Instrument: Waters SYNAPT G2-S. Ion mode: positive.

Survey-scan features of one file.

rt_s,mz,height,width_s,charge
396,154.975,1.5e2,10,-
396,125.050,1.4e2,6,-
396,219.896,1.4e2,11,-
396,207.982,1.1e2,26,-
396,124.950,7.3e1,5,-
397,192.943,3.0e2,7,-
397,236.936,1.8e2,10,-
397,241.879,8.5e1,7,-
397,222.958,7.7e1,7,-
398,139.983,3.7e2,8,-
398,261.127,2.3e2,4,-
398,140.063,2.0e2,5,-
398,229.138,2.0e2,6,-
398,158.955,1.8e2,8,-
398,136.926,9.9e1,15,-
398,233.907,6.9e1,5,-
398,268.909,3.0e2,10,-
398,229.101,2.0e2,13,-
398,157.996,1.5e2,17,-
398,231.084,1.2e2,3,-
398,130.002,1.0e2,7,-
399,130.961,2.5e2,7,-
399,135.075,1.4e2,10,-
399,156.958,1.3e2,14,-
400,199.146,3.1e2,7,-
400,209.924,2.0e2,18,-
400,92.959,1.5e2,11,-
400,312.329,1.2e2,6,-
400,114.999,1.1e2,5,-
401,158.089,1.8e2,5,-
402,127.973,1.9e2,5,-
402,247.887,1.4e2,10,-
402,413.273,2.7e2,15,-
402,141.977,2.4e2,18,-
402,161.090,1.7e2,16,-
402,236.935,1.6e2,4,-
402,114.085,1.2e2,18,-
402,144.976,8.4e1,8,-
403,214.913,3.5e2,10,-
403,201.106,1.5e2,11,-
403,309.941,1.1e2,6,-
404,138.984,2.0e2,11,-
404,97.984,1.7e2,7,-
404,192.935,1.4e2,5,-
404,143.953,7.9e1,13,-
404,126.981,7.4e1,9,-
404,246.859,7.1e1,9,-
404,219.053,3.1e2,7,-
404,460.320,2.9e2,8,-
404,179.058,1.5e2,9,-
404,241.881,8.9e1,3,-
404,146.973,7.2e1,9,-
404,105.027,7.0e1,11,-
405,191.936,2.9e2,22,-
405,192.944,2.0e2,11,-
407,231.118,1.5e2,20,-
408,261.128,2.6e2,5,-
408,192.157,2.5e2,13,-
408,197.123,2.3e2,2,-
408,110.001,9.9e1,11,-
409,214.915,1.4e2,5,-
410,251.122,1.9e2,8,-
410,245.130,1.3e2,9,-
410,111.961,1.3e2,18,-
410,99.961,1.1e2,10,-
410,140.990,1.4e2,7,-
410,98.963,8.2e1,4,-
411,194.114,2.7e2,7,-
411,199.144,1.9e2,7,-
411,135.987,1.4e2,10,-
411,115.956,1.4e2,9,-
411,222.122,1.4e2,14,-
411,95.966,1.1e2,25,-
411,101.943,9.2e1,9,-
412,201.883,2.2e2,5,-
412,131.944,1.8e2,38,-
412,148.033,1.6e2,13,-
412,135.073,1.6e2,9,-
412,124.949,2.3e2,11,-
412,161.007,2.0e2,16,-
412,92.959,1.8e2,5,-
412,279.862,1.3e2,7,-
414,173.071,3.2e2,5,-
414,172.971,2.0e2,6,-
414,281.097,1.3e2,13,-
414,195.117,1.1e2,16,-
414,284.237,2.5e2,12,-
415,264.901,1.2e2,3,-
415,112.949,3.6e2,3,-
415,118.019,1.5e2,13,-
415,170.091,1.2e2,5,-
415,171.143,3.5e2,3,-
415,138.984,1.6e2,7,-
415,218.921,6.7e1,7,-
416,158.093,2.8e2,6,-
416,284.294,2.1e2,4,-
416,429.247,2.1e2,20,-
416,200.143,1.8e2,7,-
416,118.080,1.8e2,5,-
416,134.936,1.5e2,7,-
416,109.962,1.1e2,11,-
416,157.999,1.1e2,8,-
417,245.133,3.3e2,6,-
417,151.915,2.3e2,5,-
417,123.074,1.1e2,12,-
417,197.074,1.0e2,6,-
417,130.058,9.3e1,7,-
417,170.972,2.6e2,12,-
417,131.924,9.9e1,11,-
417,213.884,5.9e1,5,-
420,172.973,1.8e2,5,-
420,241.881,1.2e2,11,-
420,482.278,1.1e2,7,-
420,384.272,7.9e1,8,-
420,144.976,1.7e2,8,-
420,208.937,1.4e2,4,-
421,161.089,1.7e2,8,-
421,98.978,1.2e2,4,-
421,118.058,1.1e2,16,-
421,140.990,1.1e2,5,-
421,182.957,2.3e2,8,-
421,127.974,1.0e2,4,-
422,334.222,2.7e2,4,-
422,236.936,1.7e2,19,-
422,181.081,1.3e2,6,-
422,82.007,9.7e1,7,-
423,158.090,2.4e2,7,-
423,144.076,1.5e2,4,-
423,195.118,1.3e2,3,-
423,179.059,1.3e2,9,-
423,174.145,1.2e2,6,-
423,150.122,2.0e2,7,-
423,140.062,1.4e2,6,-
423,114.084,1.2e2,15,-
423,118.080,1.2e2,7,-
423,163.034,1.1e2,3,-
424,114.959,2.8e2,5,-
424,208.939,2.5e2,3,-
424,199.092,2.2e2,16,-
424,413.274,2.1e2,11,-
424,95.966,8.7e1,5,-
424,181.102,3.2e2,4,-
424,197.124,2.2e2,13,-
425,181.104,2.2e2,6,-
425,152.973,1.6e2,4,-
425,216.122,1.5e2,4,-
425,158.091,3.0e2,17,-
425,279.864,1.7e2,4,-
425,230.890,1.3e2,11,-
425,171.092,1.2e2,5,-
425,109.962,1.2e2,12,-
425,187.122,9.1e1,3,-
426,158.955,1.8e2,2,-
426,177.123,1.5e2,7,-
426,222.123,1.1e2,5,-
426,225.105,6.6e1,3,-
426,548.381,3.1e2,3,-
426,163.033,1.6e2,8,-
426,156.074,1.3e2,4,-
426,476.324,1.3e2,4,-
426,192.142,1.3e2,7,-
426,430.247,1.0e2,4,-
427,259.150,4.3e2,8,-
427,144.976,1.9e2,5,-
427,238.120,1.6e2,4,-
427,182.184,8.7e1,6,-
427,219.050,4.0e2,7,-
427,503.316,3.9e2,4,1
427,76.998,1.7e2,11,-
427,317.048,1.5e2,2,-
427,124.080,1.0e2,3,-
427,171.096,9.7e1,7,-
428,171.144,2.9e2,7,-
428,541.274,2.9e2,3,-
428,138.983,2.6e2,4,-
428,230.886,2.5e2,15,-
428,231.118,2.4e2,15,-
428,181.981,1.6e2,9,-
428,271.114,1.5e2,9,-
429,114.963,2.5e2,4,-
429,144.075,1.6e2,7,-
429,261.128,1.4e2,9,-
429,277.096,1.3e2,16,-
430,199.175,1.2e2,16,-
432,142.960,3.5e2,8,-
432,414.276,1.3e2,7,-
433,209.924,2.3e2,5,-
433,218.923,1.9e2,9,-
433,157.997,1.8e2,6,-
433,247.888,1.3e2,9,-
433,284.294,8.7e1,8,-
434,94.959,4.3e2,8,-
434,138.958,2.3e2,6,-
434,199.145,1.5e2,8,-
434,143.953,8.4e1,12,-
434,98.966,5.6e1,7,-
435,137.958,3.3e2,11,-
435,413.278,2.3e2,3,-
435,171.093,1.1e2,6,-
436,172.107,2.5e2,7,-
